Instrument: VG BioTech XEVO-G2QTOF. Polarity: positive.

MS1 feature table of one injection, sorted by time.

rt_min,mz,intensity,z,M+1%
6.80,159.965,3.0e2,-,-
6.81,156.968,3.3e2,-,-
6.81,154.990,4.2e2,-,-
6.82,184.984,3.8e2,-,-
6.82,159.965,4.0e2,-,-
6.82,112.520,3.3e2,-,-
6.83,158.002,3.6e2,-,-
6.83,141.958,5.4e2,-,-
6.83,137.987,2.9e2,-,-
6.84,111.522,3.4e2,-,-
6.84,154.991,4.2e2,-,-
6.85,156.965,3.1e2,-,-
6.85,169.977,3.6e2,-,-
6.85,110.520,5.0e2,-,-
6.86,159.965,2.6e2,-,-
6.86,184.987,3.0e2,-,-
6.87,158.002,4.3e2,-,-
6.88,171.990,3.1e2,-,-
6.88,317.052,3.1e2,-,-
6.88,184.984,3.3e2,-,-
6.88,335.059,2.8e2,-,-
6.89,110.521,2.8e2,-,-
6.89,109.023,2.9e2,-,-
6.89,154.988,3.5e2,-,-
6.90,182.985,5.4e2,-,-
6.90,113.962,3.8e2,-,-
6.90,169.979,3.4e2,-,-
6.90,176.972,2.7e2,-,-
6.91,199.990,2.8e2,-,-
6.91,171.993,4.0e2,-,-
6.91,154.992,3.8e2,-,-
6.91,110.521,3.4e2,-,-
6.92,128.953,3.0e2,-,-
6.93,158.002,3.8e2,-,-
6.93,159.965,3.2e2,-,-
6.93,156.965,3.8e2,-,-
6.94,141.956,2.7e2,-,-
6.94,157.999,3.1e2,-,-
6.94,110.524,2.9e2,-,-
6.94,130.006,2.7e2,-,-
6.95,199.990,2.9e2,-,-
6.95,154.988,4.1e2,-,-
6.95,137.986,3.0e2,-,-
6.95,169.975,3.9e2,-,-
6.95,113.014,2.7e2,-,-
6.95,130.008,2.7e2,-,-
6.96,110.520,3.0e2,-,-
6.97,154.992,3.9e2,-,-
6.97,111.521,2.9e2,-,-
6.98,171.148,2.7e2,-,-
6.98,199.992,2.7e2,-,-
6.99,199.987,4.8e2,-,-
7.00,158.002,3.5e2,-,-
7.01,110.519,2.8e2,-,-
7.01,154.994,3.5e2,-,-
7.03,228.197,4.9e2,-,-
7.03,156.966,3.3e2,-,-
7.03,139.986,2.8e2,-,-
7.03,154.990,4.5e2,-,-
7.04,171.993,4.0e2,-,-
7.04,113.961,2.9e2,-,-
7.04,110.521,3.4e2,-,-
7.06,184.985,4.3e2,-,-
7.06,130.008,2.6e2,-,-
7.06,128.951,3.8e2,-,-
7.06,111.521,3.6e2,-,-
7.06,171.147,3.4e2,-,-
7.06,156.966,2.8e2,-,-
7.06,113.015,3.5e2,-,-
7.07,113.966,2.9e2,-,-
7.08,199.987,4.8e2,-,-
7.08,184.988,4.1e2,-,-
7.08,130.008,3.2e2,-,-
7.08,111.523,2.8e2,-,-
7.08,113.963,3.0e2,-,-
7.08,137.990,2.7e2,-,-
7.09,199.991,3.2e2,-,-
7.09,128.954,2.8e2,-,-
7.09,171.995,3.3e2,-,-
7.10,186.984,3.1e2,-,-
7.10,193.158,2.9e2,-,-
7.10,137.987,3.1e2,-,-
7.11,159.964,3.2e2,-,-
7.12,228.197,5.3e2,-,-
7.12,171.147,2.9e2,-,-
7.13,158.002,3.5e2,-,-
7.13,199.987,4.4e2,-,-
7.13,228.193,4.5e2,-,-
7.13,137.987,3.5e2,-,-
7.14,111.520,3.4e2,-,-
7.15,154.989,3.7e2,-,-
7.17,234.100,3.4e2,-,-
7.17,110.521,2.8e2,-,-
7.18,182.982,3.9e2,-,-
7.19,159.965,4.3e2,-,-
7.20,158.001,3.7e2,-,-
7.20,184.984,5.4e2,-,-
7.20,128.951,5.0e2,-,-
7.20,137.986,3.4e2,-,-
7.20,111.522,3.8e2,-,-
7.21,169.977,4.3e2,-,-
7.21,154.989,4.6e2,-,-
7.22,158.002,3.4e2,-,-
7.22,158.154,2.9e2,-,-
7.22,182.984,5.7e2,-,-
7.22,156.965,3.2e2,-,-
7.23,199.990,2.9e2,-,-
7.23,154.993,3.4e2,-,-
7.25,111.521,4.2e2,-,-
7.25,139.988,3.4e2,-,-
7.25,184.986,4.1e2,-,-
7.25,171.993,3.7e2,-,-
7.26,128.953,3.8e2,-,-
7.27,154.990,3.4e2,-,-
7.28,186.980,2.8e2,-,-
7.28,169.980,3.3e2,1,16
7.29,141.001,3.2e2,-,-
7.30,128.951,3.1e2,-,-
7.30,137.988,3.0e2,-,-
7.30,158.027,6.2e2,-,-
7.31,141.002,4.2e2,-,-
7.31,154.989,4.0e2,-,-
7.33,156.968,3.2e2,-,-
7.33,130.008,3.1e2,-,-
7.33,215.090,3.1e2,-,-
7.33,137.987,3.4e2,-,-
7.33,112.519,2.7e2,-,-
7.34,141.961,2.8e2,-,-
7.34,184.983,4.6e2,-,-
7.34,171.994,3.6e2,-,-
7.35,156.967,2.8e2,-,-
7.35,141.959,5.4e2,-,-
7.36,158.002,4.1e2,-,-
7.36,159.966,2.8e2,-,-
7.37,111.521,5.4e2,-,-
7.37,154.990,4.1e2,-,-
7.37,171.993,4.2e2,-,-
7.37,158.025,2.6e2,-,-
7.38,249.207,2.7e2,-,-
7.38,128.951,4.5e2,-,-
7.39,199.988,5.3e2,-,-
7.40,158.003,3.8e2,-,-
7.40,156.967,2.9e2,-,-
7.40,159.963,3.3e2,1,19
7.40,137.988,3.7e2,-,-
7.40,214.088,3.4e2,-,-
7.41,154.988,3.6e2,-,-
7.41,130.008,3.4e2,-,-
7.42,113.016,3.2e2,-,-
7.42,158.000,2.9e2,-,-
7.42,141.957,4.8e2,-,-
7.43,199.989,3.9e2,-,-
7.43,141.961,4.7e2,-,-
7.43,199.984,3.6e2,-,-
7.44,158.005,3.2e2,-,-
7.44,110.520,2.6e2,-,-
7.44,182.963,3.0e2,-,-
7.45,154.989,3.5e2,1,17
7.45,288.288,4.3e2,-,-
7.45,158.002,2.9e2,-,-
7.47,288.289,4.0e2,-,-
7.47,111.523,2.8e2,-,-
7.47,154.989,3.5e2,-,-
7.48,112.518,3.9e2,-,-
7.48,199.990,2.9e2,-,-
7.48,171.148,3.5e2,-,-
7.48,182.986,6.3e2,-,-
7.48,171.994,3.3e2,-,-
7.48,113.964,3.9e2,-,-
7.49,171.152,2.7e2,-,-
7.49,199.988,3.8e2,-,-
7.49,130.007,3.0e2,-,-
7.49,169.977,4.4e2,-,-
7.50,141.960,5.4e2,-,-
7.50,184.985,5.4e2,-,-
7.50,159.968,2.9e2,-,-
7.50,113.966,3.5e2,-,-
7.51,128.952,3.8e2,-,-
7.51,139.988,3.2e2,-,-
7.52,158.003,3.7e2,-,-
7.52,110.521,3.7e2,-,-
7.52,128.949,3.1e2,-,-
7.53,184.987,4.8e2,-,-
7.54,154.989,3.4e2,-,-
7.54,184.984,6.0e2,-,-
7.55,154.992,4.1e2,-,-
7.56,171.993,3.2e2,-,-
7.56,111.521,5.3e2,-,-
7.56,128.951,4.0e2,-,-
7.56,113.017,3.4e2,-,-
7.57,110.522,3.0e2,-,-
7.57,171.147,2.8e2,-,-
7.58,141.959,4.9e2,-,-
7.58,113.964,3.1e2,-,-
7.59,110.520,3.4e2,-,-
7.59,156.965,2.8e2,-,-
7.59,186.982,3.5e2,-,-
7.59,113.016,3.1e2,-,-
7.60,171.154,2.8e2,-,-
7.60,199.985,3.4e2,-,-
